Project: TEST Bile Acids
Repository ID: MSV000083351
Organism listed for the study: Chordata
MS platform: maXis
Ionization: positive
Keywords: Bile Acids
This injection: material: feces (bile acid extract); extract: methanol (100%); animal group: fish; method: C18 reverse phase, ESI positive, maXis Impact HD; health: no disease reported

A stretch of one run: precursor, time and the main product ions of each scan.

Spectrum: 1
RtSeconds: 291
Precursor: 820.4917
mz: [271.206, 377.320, 395.330, 396.334, 413.341, 414.344, 415.347, 431.352, 432.355, 433.357, 475.287, 476.289, 493.297, 494.302, 511.308, 512.312, 513.311, 514.312]
intensity: [27, 48, 317, 99, 623, 185, 25, 521, 156, 24, 72, 28, 187, 60, 1000, 316, 90, 21]

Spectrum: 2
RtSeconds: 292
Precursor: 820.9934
mz: [271.204, 377.321, 395.331, 396.333, 413.341, 414.344, 415.350, 431.352, 432.356, 433.356, 475.287, 476.289, 493.299, 494.303, 511.308, 512.312, 513.310, 514.311]
intensity: [31, 68, 346, 104, 672, 227, 34, 561, 192, 30, 95, 37, 206, 66, 1000, 300, 97, 24]

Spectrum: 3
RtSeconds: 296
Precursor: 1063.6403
mz: [365.320, 383.330, 384.333, 395.329, 401.342, 402.344, 413.338, 414.343, 431.353, 459.341, 460.347, 463.285, 464.292, 481.298, 482.302, 483.297, 511.307, 589.250]
intensity: [70, 544, 182, 57, 304, 98, 134, 59, 59, 73, 58, 182, 60, 1000, 292, 82, 127, 98]

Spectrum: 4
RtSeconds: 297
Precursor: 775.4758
mz: [365.320, 366.323, 383.330, 384.333, 385.337, 401.341, 402.344, 463.287, 464.290, 481.297, 482.301, 483.299]
intensity: [76, 25, 560, 175, 25, 200, 57, 208, 63, 1000, 297, 83]

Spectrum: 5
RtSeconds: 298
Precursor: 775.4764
mz: [365.320, 383.330, 384.334, 401.341, 402.344, 463.287, 464.291, 481.297, 482.301, 483.300]
intensity: [38, 282, 76, 175, 54, 219, 70, 1000, 298, 84]

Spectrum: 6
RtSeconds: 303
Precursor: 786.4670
mz: [383.329, 384.335, 401.341, 402.342, 441.333, 442.342, 454.387, 459.343, 460.347, 461.349, 463.289, 464.288, 481.297, 482.301, 483.296, 534.343, 539.299, 540.303]
intensity: [209, 68, 337, 80, 157, 34, 127, 958, 253, 52, 244, 57, 1000, 332, 80, 55, 287, 92]

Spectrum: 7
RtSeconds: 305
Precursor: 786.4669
mz: [383.329, 384.332, 401.340, 402.344, 441.334, 442.337, 454.388, 459.343, 460.348, 461.349, 463.287, 464.289, 481.297, 482.299, 483.299, 534.344, 539.299, 540.307]
intensity: [249, 66, 349, 103, 146, 50, 137, 973, 294, 53, 201, 90, 1000, 343, 98, 43, 251, 106]

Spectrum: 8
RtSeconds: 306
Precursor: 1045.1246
mz: [383.329, 384.334, 401.342, 441.332, 454.389, 459.343, 460.345, 463.287, 481.298, 482.302, 483.302, 534.346, 539.300, 540.303, 935.662, 953.671, 975.653, 976.659]
intensity: [218, 77, 268, 54, 147, 217, 56, 89, 1000, 269, 86, 213, 354, 117, 57, 55, 104, 81]

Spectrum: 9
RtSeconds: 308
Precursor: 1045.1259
mz: [383.330, 384.337, 401.341, 454.388, 459.344, 460.350, 463.286, 481.298, 482.302, 483.300, 493.300, 494.303, 534.347, 539.302, 540.303, 953.671, 957.642, 975.650]
intensity: [188, 47, 206, 163, 167, 62, 111, 1000, 286, 83, 71, 47, 248, 235, 83, 50, 50, 89]

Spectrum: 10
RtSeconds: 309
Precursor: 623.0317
mz: [289.942, 291.937, 331.953, 351.958, 353.954, 373.963, 393.969, 413.976, 415.971, 455.986, 457.983, 475.992, 477.988, 478.985, 540.005, 541.008, 558.016, 623.031]
intensity: [63, 38, 93, 78, 43, 38, 202, 136, 129, 202, 63, 212, 365, 44, 942, 113, 311, 1000]

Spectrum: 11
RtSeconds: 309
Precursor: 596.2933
mz: [519.243, 555.264, 556.264, 573.278, 574.278, 575.278, 576.281, 591.287, 592.294, 593.289, 596.302]
intensity: [27, 179, 62, 1000, 276, 82, 25, 87, 21, 21, 21]

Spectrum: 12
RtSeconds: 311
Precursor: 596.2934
mz: [537.256, 555.265, 556.268, 573.276, 574.278, 575.284, 591.285, 592.287, 596.286]
intensity: [35, 143, 56, 1000, 310, 97, 87, 35, 24]

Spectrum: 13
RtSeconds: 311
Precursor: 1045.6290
mz: [271.205, 383.329, 401.341, 402.343, 413.340, 454.389, 459.344, 460.345, 463.287, 464.287, 475.287, 481.298, 482.303, 493.297, 494.300, 495.305, 534.345, 539.301]
intensity: [64, 202, 463, 81, 121, 227, 195, 76, 223, 67, 99, 1000, 247, 408, 131, 60, 130, 130]

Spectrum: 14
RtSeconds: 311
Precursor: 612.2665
mz: [365.320, 437.248, 438.255, 453.245, 455.261, 456.263, 473.274, 491.277, 517.206, 535.217, 536.220, 553.228, 554.240, 571.238, 572.243, 573.239, 589.247, 590.249]
intensity: [167, 515, 145, 165, 585, 129, 260, 135, 169, 684, 208, 498, 129, 773, 191, 120, 1000, 489]

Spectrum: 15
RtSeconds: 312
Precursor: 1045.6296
mz: [271.206, 383.330, 395.331, 401.341, 402.343, 413.341, 414.346, 454.389, 459.343, 463.287, 475.288, 481.298, 482.301, 483.296, 493.297, 494.302, 495.308, 534.347]
intensity: [107, 122, 62, 357, 70, 228, 67, 149, 76, 208, 121, 1000, 219, 73, 522, 174, 94, 101]

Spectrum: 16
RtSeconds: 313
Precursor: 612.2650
mz: [365.317, 435.239, 437.248, 438.248, 455.263, 456.266, 473.268, 517.205, 535.220, 536.223, 553.232, 570.234, 571.236, 572.245, 573.249, 588.249, 589.249, 590.247]
intensity: [151, 260, 466, 182, 395, 178, 355, 198, 540, 148, 484, 146, 718, 267, 205, 145, 1000, 329]

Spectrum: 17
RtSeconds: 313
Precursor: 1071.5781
mz: [383.333, 401.339, 441.334, 454.388, 459.344, 460.348, 471.346, 475.317, 481.298, 482.300, 539.300, 540.303, 555.270, 561.283, 573.277, 574.278, 991.615, 992.631]
intensity: [167, 220, 145, 161, 1000, 322, 357, 306, 443, 150, 449, 151, 212, 148, 767, 299, 129, 135]

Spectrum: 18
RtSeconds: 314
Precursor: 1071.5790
mz: [441.335, 453.335, 454.386, 459.343, 460.346, 471.344, 472.347, 473.350, 475.313, 481.292, 539.298, 540.302, 551.301, 555.271, 561.287, 573.280, 574.279, 973.602]
intensity: [139, 113, 77, 1000, 387, 483, 188, 82, 83, 139, 574, 220, 84, 84, 97, 391, 119, 89]

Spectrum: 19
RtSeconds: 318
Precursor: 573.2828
mz: [123.119, 142.939, 146.101, 150.979, 160.951, 184.073, 187.148, 212.152, 213.162, 247.041, 270.151, 271.235, 299.240, 329.163, 398.295, 453.244, 453.333, 573.282]
intensity: [50, 831, 37, 25, 33, 55, 26, 23, 24, 25, 24, 35, 27, 23, 34, 27, 121, 1000]

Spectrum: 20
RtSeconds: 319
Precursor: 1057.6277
mz: [123.114, 231.175, 253.188, 255.213, 271.207, 273.221, 395.330, 396.332, 413.344, 414.343, 415.354, 475.288, 476.288, 477.295, 493.299, 494.302, 495.312, 496.317]
intensity: [43, 68, 33, 50, 95, 72, 112, 35, 364, 109, 54, 268, 87, 59, 1000, 348, 173, 30]

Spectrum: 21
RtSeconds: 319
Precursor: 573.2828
mz: [95.086, 104.108, 112.123, 123.111, 142.938, 144.932, 184.072, 253.204, 290.070, 341.207, 405.003, 453.331, 573.282]
intensity: [23, 33, 24, 35, 569, 36, 163, 21, 27, 21, 22, 21, 1000]

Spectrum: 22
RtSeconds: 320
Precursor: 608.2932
mz: [131.088, 184.079, 199.149, 206.982, 455.250, 471.347, 488.330, 501.278, 553.254, 567.269, 568.271, 569.278, 585.277, 586.277, 587.289, 588.286, 603.290, 606.308]
intensity: [24, 31, 32, 21, 20, 57, 23, 21, 37, 129, 29, 62, 1000, 262, 121, 39, 66, 27]

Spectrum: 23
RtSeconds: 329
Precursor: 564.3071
mz: [104.109, 135.084, 146.982, 159.072, 184.072, 226.103, 233.190, 234.990, 379.335, 405.204, 413.213, 429.356, 449.255, 451.264, 473.370, 505.234, 506.236, 533.313]
intensity: [261, 50, 267, 55, 170, 62, 71, 50, 53, 52, 53, 61, 55, 79, 52, 1000, 141, 58]

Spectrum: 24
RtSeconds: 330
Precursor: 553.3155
mz: [453.331, 454.338, 455.346, 471.344, 472.346, 473.359, 474.362]
intensity: [80, 50, 84, 1000, 338, 288, 106]

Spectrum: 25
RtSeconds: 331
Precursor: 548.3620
mz: [123.119, 161.128, 253.197, 255.209, 271.205, 273.222, 395.329, 413.342, 414.349, 415.352, 453.333, 454.338, 471.346, 472.348, 489.361]
intensity: [34, 21, 22, 36, 56, 69, 48, 107, 37, 29, 108, 21, 1000, 119, 28]

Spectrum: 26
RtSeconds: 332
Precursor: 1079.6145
mz: [104.105, 414.348, 417.313, 451.380, 453.324, 471.344, 472.348, 473.361, 489.348, 493.298, 494.328, 546.343, 551.301, 552.306, 553.311, 569.306, 573.289, 999.654]
intensity: [82, 40, 50, 39, 88, 1000, 344, 145, 43, 55, 58, 63, 301, 116, 109, 61, 55, 41]

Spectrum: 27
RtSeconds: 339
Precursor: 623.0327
mz: [289.942, 329.955, 331.955, 351.962, 353.955, 373.963, 393.971, 395.968, 413.977, 415.971, 455.987, 457.983, 475.992, 477.989, 540.006, 541.009, 558.017, 623.032]
intensity: [84, 50, 111, 91, 47, 51, 206, 50, 129, 147, 224, 68, 221, 388, 1000, 124, 330, 916]

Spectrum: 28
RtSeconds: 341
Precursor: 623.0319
mz: [287.948, 289.943, 331.955, 351.961, 353.956, 393.971, 413.977, 415.972, 455.986, 457.981, 475.994, 477.990, 478.989, 540.006, 541.008, 558.016, 559.020, 623.032]
intensity: [42, 73, 97, 98, 57, 175, 142, 130, 178, 66, 224, 370, 49, 981, 120, 332, 43, 1000]

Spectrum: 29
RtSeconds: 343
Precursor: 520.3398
mz: [104.109, 107.049, 146.982, 159.120, 184.073, 185.074, 219.220, 258.115, 313.271, 314.277, 315.277, 335.256, 337.207, 406.275, 459.254, 461.252, 502.328, 518.333]
intensity: [93, 27, 255, 55, 1000, 55, 28, 41, 309, 128, 43, 26, 27, 28, 88, 32, 46, 34]

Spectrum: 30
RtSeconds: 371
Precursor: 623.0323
mz: [287.949, 289.942, 329.961, 331.956, 351.960, 391.977, 393.970, 413.978, 415.974, 455.986, 457.982, 475.994, 477.990, 478.989, 540.006, 541.009, 558.017, 623.032]
intensity: [45, 54, 47, 110, 72, 49, 231, 162, 134, 200, 63, 212, 407, 50, 1000, 120, 365, 980]

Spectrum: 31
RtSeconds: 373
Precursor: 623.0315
mz: [287.947, 289.944, 331.954, 351.960, 373.964, 393.971, 413.977, 415.972, 455.986, 457.983, 475.993, 477.990, 478.988, 540.005, 541.009, 558.016, 559.019, 623.031]
intensity: [50, 78, 110, 102, 63, 209, 147, 153, 183, 57, 199, 403, 62, 960, 124, 325, 54, 1000]

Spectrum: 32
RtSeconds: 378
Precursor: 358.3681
mz: [106.088, 119.048, 119.090, 129.082, 183.105, 184.075, 217.167, 264.265, 301.136, 340.352, 358.368]
intensity: [53, 46, 45, 60, 64, 51, 47, 64, 151, 142, 1000]

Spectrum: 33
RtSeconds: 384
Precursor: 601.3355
mz: [98.984, 104.108, 109.100, 155.009, 173.022, 184.073, 199.020, 261.038, 262.047, 267.274, 285.278, 303.295, 317.066, 335.080, 341.304, 342.307, 421.265, 487.278]
intensity: [65, 40, 30, 125, 84, 68, 22, 23, 32, 44, 26, 22, 25, 20, 1000, 239, 27, 37]

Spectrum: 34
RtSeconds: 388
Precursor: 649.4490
mz: [112.072, 160.997, 184.072, 390.767, 649.450]
intensity: [10, 10, 141, 10, 1000]

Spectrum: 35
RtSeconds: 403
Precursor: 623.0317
mz: [289.943, 291.939, 331.953, 333.950, 351.961, 353.957, 393.970, 413.977, 415.973, 455.987, 457.984, 475.994, 477.989, 540.006, 541.010, 558.017, 620.444, 623.032]
intensity: [58, 46, 107, 56, 61, 44, 188, 135, 122, 212, 58, 233, 402, 1000, 120, 318, 56, 930]

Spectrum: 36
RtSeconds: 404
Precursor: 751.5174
mz: [184.074, 239.095, 277.153, 371.223, 379.309, 397.181, 401.270, 437.181, 462.273, 539.998, 571.526, 694.514, 751.516]
intensity: [296, 34, 31, 28, 29, 38, 32, 38, 30, 37, 36, 50, 1000]

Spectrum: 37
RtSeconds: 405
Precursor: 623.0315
mz: [287.948, 289.945, 331.953, 351.960, 393.969, 395.966, 413.978, 415.971, 455.986, 475.994, 477.989, 540.005, 541.009, 558.016, 619.438, 620.442, 621.445, 623.032]
intensity: [57, 57, 110, 77, 221, 50, 152, 153, 201, 232, 394, 1000, 122, 366, 252, 374, 126, 941]

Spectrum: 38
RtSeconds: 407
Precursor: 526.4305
mz: [133.086, 151.096, 177.113, 178.121, 184.073, 195.124, 221.142, 239.150, 283.171, 319.114, 327.200, 328.207, 336.361, 341.300, 342.324, 375.165, 376.178, 431.229]
intensity: [1000, 112, 549, 63, 451, 63, 52, 115, 226, 100, 954, 109, 51, 111, 47, 105, 43, 84]

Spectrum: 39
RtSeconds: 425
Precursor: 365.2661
mz: [111.055, 184.074, 264.267, 284.293, 365.266]
intensity: [19, 74, 130, 23, 1000]

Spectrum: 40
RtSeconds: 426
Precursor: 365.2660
mz: [169.955, 175.144, 184.076, 249.102, 264.270, 265.272, 363.185, 365.265]
intensity: [60, 51, 249, 45, 142, 65, 71, 1000]

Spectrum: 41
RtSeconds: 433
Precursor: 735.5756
mz: [184.073, 185.076, 186.076, 379.285]
intensity: [1000, 153, 45, 135]

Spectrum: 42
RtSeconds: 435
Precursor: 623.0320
mz: [289.942, 329.957, 331.954, 333.948, 351.961, 353.954, 393.970, 413.977, 415.973, 455.988, 457.983, 475.993, 477.989, 478.992, 540.006, 541.010, 558.015, 623.031]
intensity: [63, 45, 114, 44, 104, 51, 201, 159, 129, 193, 62, 255, 354, 44, 1000, 125, 326, 983]

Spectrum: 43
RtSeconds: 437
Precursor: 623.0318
mz: [289.946, 291.939, 331.955, 333.950, 351.959, 353.959, 393.972, 413.976, 415.970, 455.988, 457.984, 475.994, 477.990, 540.007, 541.011, 558.017, 559.021, 623.032]
intensity: [62, 48, 109, 51, 83, 59, 172, 120, 105, 186, 60, 192, 335, 1000, 112, 313, 52, 953]

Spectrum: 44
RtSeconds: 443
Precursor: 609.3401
mz: [139.078, 163.114, 184.072, 264.126, 285.294, 475.353, 607.375, 609.340]
intensity: [42, 32, 124, 35, 32, 36, 73, 1000]

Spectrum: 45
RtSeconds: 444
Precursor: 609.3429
mz: [127.059, 153.093, 184.074, 196.098, 201.165, 204.103, 215.106, 261.263, 289.222, 291.161, 337.272, 341.282, 351.218, 589.248, 607.401, 609.342]
intensity: [59, 46, 129, 43, 45, 52, 51, 52, 46, 53, 50, 44, 46, 47, 86, 1000]

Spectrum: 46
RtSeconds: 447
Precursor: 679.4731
mz: [110.072, 119.087, 137.097, 144.065, 184.074, 185.076, 249.131, 340.181, 367.212, 368.208, 392.175, 623.455, 676.450, 677.451, 679.476]
intensity: [43, 39, 34, 40, 430, 78, 34, 39, 146, 46, 38, 49, 60, 182, 1000]

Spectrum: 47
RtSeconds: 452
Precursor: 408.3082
mz: [136.073, 145.098, 150.086, 164.115, 178.121, 184.074, 192.141, 206.113, 206.150, 222.175, 248.160, 250.178, 250.255, 251.177, 264.271, 266.173, 267.171, 339.223]
intensity: [197, 67, 66, 114, 358, 220, 129, 58, 119, 50, 148, 1000, 50, 215, 77, 391, 98, 95]

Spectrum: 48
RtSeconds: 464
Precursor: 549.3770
mz: [104.108, 121.103, 132.091, 165.129, 184.071, 193.088, 267.162, 489.314, 546.493, 547.368, 549.379]
intensity: [103, 104, 98, 78, 211, 101, 104, 85, 177, 106, 1000]

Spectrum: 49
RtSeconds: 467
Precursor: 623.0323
mz: [287.949, 289.943, 291.940, 331.953, 351.961, 353.957, 393.973, 413.977, 415.974, 455.989, 457.986, 475.994, 477.991, 478.989, 540.007, 541.009, 558.016, 623.032]
intensity: [45, 59, 45, 109, 93, 54, 201, 154, 111, 213, 73, 217, 314, 46, 1000, 118, 336, 978]

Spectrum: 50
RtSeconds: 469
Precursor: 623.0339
mz: [289.944, 329.956, 331.954, 333.949, 351.961, 353.955, 393.972, 413.976, 415.971, 455.988, 457.980, 475.995, 477.990, 478.989, 540.006, 541.007, 558.016, 623.033]
intensity: [65, 46, 117, 46, 97, 58, 235, 176, 132, 236, 67, 227, 393, 55, 1000, 99, 371, 932]

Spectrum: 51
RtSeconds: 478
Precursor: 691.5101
mz: [140.062, 144.065, 184.076, 185.080, 225.109, 264.263, 311.262, 314.281, 329.242, 353.225, 381.227, 394.238, 409.265, 674.463, 688.483, 688.589, 689.499, 691.511]
intensity: [48, 63, 299, 46, 51, 66, 69, 47, 62, 49, 165, 64, 99, 58, 79, 61, 290, 1000]

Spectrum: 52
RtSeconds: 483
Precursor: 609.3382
mz: [105.070, 165.091, 184.075, 267.001, 268.272, 283.265, 285.011, 313.272, 339.169, 355.066, 547.412, 607.427, 609.339]
intensity: [33, 30, 76, 29, 29, 53, 78, 45, 35, 91, 31, 55, 1000]

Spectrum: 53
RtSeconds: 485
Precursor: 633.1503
mz: [184.077, 223.058, 224.067, 225.042, 225.059, 287.004, 298.082, 299.062, 300.061, 301.062, 355.069, 356.073, 357.066, 358.067, 359.021, 359.052, 361.024, 633.152]
intensity: [57, 149, 64, 94, 89, 78, 90, 101, 196, 58, 108, 103, 267, 58, 78, 55, 133, 1000]

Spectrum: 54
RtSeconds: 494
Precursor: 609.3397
mz: [109.101, 121.104, 158.076, 170.981, 184.073, 193.089, 237.271, 313.274, 314.277, 606.445, 607.448, 607.690, 609.336]
intensity: [60, 50, 46, 45, 75, 49, 54, 54, 54, 115, 122, 46, 1000]

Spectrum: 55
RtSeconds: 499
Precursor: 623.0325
mz: [289.944, 331.953, 351.961, 353.956, 373.966, 393.970, 413.977, 415.974, 455.988, 457.985, 475.994, 477.989, 478.987, 540.007, 541.012, 558.017, 559.020, 623.033]
intensity: [53, 100, 88, 41, 44, 194, 121, 119, 162, 63, 194, 361, 47, 1000, 115, 322, 41, 959]

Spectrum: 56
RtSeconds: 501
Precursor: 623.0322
mz: [287.948, 289.942, 331.954, 351.960, 353.957, 393.971, 395.967, 413.977, 415.972, 455.989, 457.986, 475.995, 477.989, 478.991, 540.005, 541.008, 558.016, 623.031]
intensity: [46, 76, 135, 80, 51, 234, 54, 167, 130, 188, 72, 254, 364, 62, 999, 137, 337, 1000]

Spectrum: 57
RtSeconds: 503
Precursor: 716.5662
mz: [109.105, 135.115, 184.073, 227.128, 236.236, 237.230, 252.270, 264.269, 265.271, 272.260, 282.279, 283.270, 506.488, 518.491, 519.495, 520.510, 536.505, 537.500]
intensity: [42, 43, 445, 37, 118, 34, 241, 1000, 155, 81, 170, 36, 83, 259, 40, 44, 94, 38]

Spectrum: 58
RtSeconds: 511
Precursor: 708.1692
mz: [167.057, 184.073, 225.043, 225.065, 299.063, 300.070, 301.062, 305.016, 355.074, 356.077, 357.066, 358.069, 361.026, 362.030, 611.468, 705.526, 706.530, 708.169]
intensity: [76, 724, 109, 84, 79, 149, 87, 62, 77, 94, 159, 68, 97, 158, 71, 423, 317, 1000]

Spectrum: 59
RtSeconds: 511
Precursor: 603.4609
mz: [163.111, 177.127, 193.120, 205.201, 219.175, 235.213, 241.161, 249.171, 263.160, 273.185, 289.177, 293.212, 311.256, 313.275, 349.231, 435.235, 601.442, 603.460]
intensity: [38, 54, 30, 28, 28, 28, 32, 30, 46, 38, 67, 123, 70, 46, 59, 29, 201, 1000]

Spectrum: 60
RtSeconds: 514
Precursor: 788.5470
mz: [148.004, 184.073, 185.080, 186.077, 339.272, 361.252, 464.278, 465.284, 486.263, 487.269, 488.271, 504.271, 663.536, 770.545, 788.542]
intensity: [271, 1000, 30, 21, 24, 22, 38, 24, 461, 98, 30, 45, 40, 39, 46]

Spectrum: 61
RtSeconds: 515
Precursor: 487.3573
mz: [183.073, 184.083, 259.111, 262.101, 277.122, 278.125, 279.129, 319.167, 320.170, 333.183, 375.234, 485.344, 487.362]
intensity: [22, 38, 60, 20, 1000, 166, 24, 240, 64, 38, 28, 34, 61]

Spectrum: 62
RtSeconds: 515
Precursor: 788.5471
mz: [148.004, 175.149, 184.073, 185.078, 486.266, 487.269, 488.273, 504.280, 505.280, 663.529, 770.521, 788.542]
intensity: [212, 30, 1000, 70, 573, 157, 25, 57, 52, 53, 21, 44]

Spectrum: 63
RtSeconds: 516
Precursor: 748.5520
mz: [126.021, 135.118, 161.129, 177.130, 184.073, 185.080, 201.165, 208.064, 239.179, 288.129, 302.139, 313.277, 321.254, 339.276, 361.260, 464.283, 465.283, 605.546]
intensity: [189, 124, 68, 86, 1000, 127, 105, 177, 109, 120, 84, 75, 67, 229, 69, 527, 105, 76]

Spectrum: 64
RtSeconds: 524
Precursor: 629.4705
mz: [110.033, 125.059, 129.063, 173.153, 207.207, 227.131, 246.222, 263.240, 265.188, 270.238, 317.211, 335.259, 373.236, 575.505, 627.461, 627.523, 629.478]
intensity: [58, 49, 46, 131, 58, 51, 50, 46, 49, 49, 122, 81, 140, 45, 389, 60, 1000]

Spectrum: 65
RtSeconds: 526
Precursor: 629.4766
mz: [119.090, 123.117, 124.085, 153.122, 171.096, 215.196, 243.156, 245.200, 307.228, 311.268, 313.274, 317.209, 318.222, 321.241, 351.260, 373.235, 627.461, 629.475]
intensity: [38, 34, 31, 31, 39, 33, 29, 35, 29, 31, 69, 161, 45, 40, 43, 51, 358, 1000]

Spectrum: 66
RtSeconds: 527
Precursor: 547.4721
mz: [95.086, 107.081, 109.103, 111.121, 119.090, 123.115, 125.136, 135.118, 163.110, 175.154, 184.076, 217.193, 235.208, 239.234, 313.274, 314.274, 494.005, 547.477]
intensity: [311, 274, 989, 344, 319, 263, 259, 355, 370, 285, 259, 352, 959, 767, 645, 533, 659, 1000]

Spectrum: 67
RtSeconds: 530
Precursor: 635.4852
mz: [104.071, 107.087, 133.104, 146.111, 161.104, 285.245, 311.264, 313.270, 314.277, 323.217, 324.220, 340.295, 379.255, 380.262, 632.493, 633.389, 633.497, 635.486]
intensity: [25, 20, 20, 20, 18, 30, 22, 74, 33, 335, 110, 18, 43, 19, 212, 18, 140, 1000]

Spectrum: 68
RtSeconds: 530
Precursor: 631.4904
mz: [121.103, 173.093, 251.204, 273.181, 277.213, 313.272, 314.282, 321.238, 323.214, 339.293, 349.234, 377.268, 379.249, 453.359, 563.473, 628.465, 629.483, 631.491]
intensity: [28, 29, 34, 29, 27, 84, 58, 40, 58, 34, 47, 32, 34, 36, 27, 41, 70, 1000]

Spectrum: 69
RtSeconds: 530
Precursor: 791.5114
mz: [148.005, 184.075, 192.181, 263.227, 339.275, 464.283, 466.283, 486.266, 487.274, 488.260, 504.286, 636.537, 693.554, 711.557, 712.551, 713.545, 713.581, 788.568]
intensity: [128, 1000, 48, 46, 47, 98, 45, 231, 127, 63, 75, 90, 51, 610, 356, 43, 51, 51]

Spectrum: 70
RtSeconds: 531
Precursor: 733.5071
mz: [123.119, 145.098, 163.151, 173.130, 184.074, 185.072, 227.180, 241.199, 253.197, 267.204, 271.207, 399.338, 527.438, 635.548, 636.555, 653.542, 730.556, 731.522]
intensity: [38, 54, 32, 45, 1000, 44, 62, 55, 102, 42, 40, 41, 46, 118, 44, 35, 33, 38]

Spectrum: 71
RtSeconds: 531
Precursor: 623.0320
mz: [269.936, 289.943, 331.953, 351.963, 353.956, 373.964, 393.971, 413.977, 415.974, 455.989, 457.985, 475.994, 477.989, 478.990, 540.006, 541.010, 558.017, 623.032]
intensity: [47, 59, 123, 72, 47, 59, 219, 135, 133, 191, 73, 221, 376, 45, 1000, 119, 295, 940]

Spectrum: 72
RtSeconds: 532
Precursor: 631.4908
mz: [106.070, 119.085, 121.103, 167.103, 181.160, 251.198, 282.261, 293.202, 294.208, 311.253, 313.276, 349.229, 377.272, 469.348, 628.464, 629.472, 629.549, 631.488]
intensity: [33, 70, 42, 34, 54, 46, 35, 37, 38, 48, 74, 49, 33, 48, 59, 205, 34, 1000]

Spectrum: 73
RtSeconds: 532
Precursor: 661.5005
mz: [116.069, 174.155, 197.137, 223.094, 264.270, 323.218, 324.227, 351.251, 352.250, 379.246, 407.277, 439.192, 495.276, 603.441, 658.507, 659.502, 661.501]
intensity: [31, 23, 27, 33, 30, 93, 41, 41, 30, 42, 34, 27, 50, 45, 63, 44, 1000]

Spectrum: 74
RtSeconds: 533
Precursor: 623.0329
mz: [287.949, 289.943, 331.953, 351.960, 373.964, 393.971, 395.968, 413.977, 415.974, 455.987, 457.984, 475.994, 477.990, 478.986, 540.006, 541.009, 558.017, 623.032]
intensity: [53, 65, 118, 92, 40, 218, 41, 164, 148, 217, 62, 230, 387, 45, 1000, 119, 340, 972]
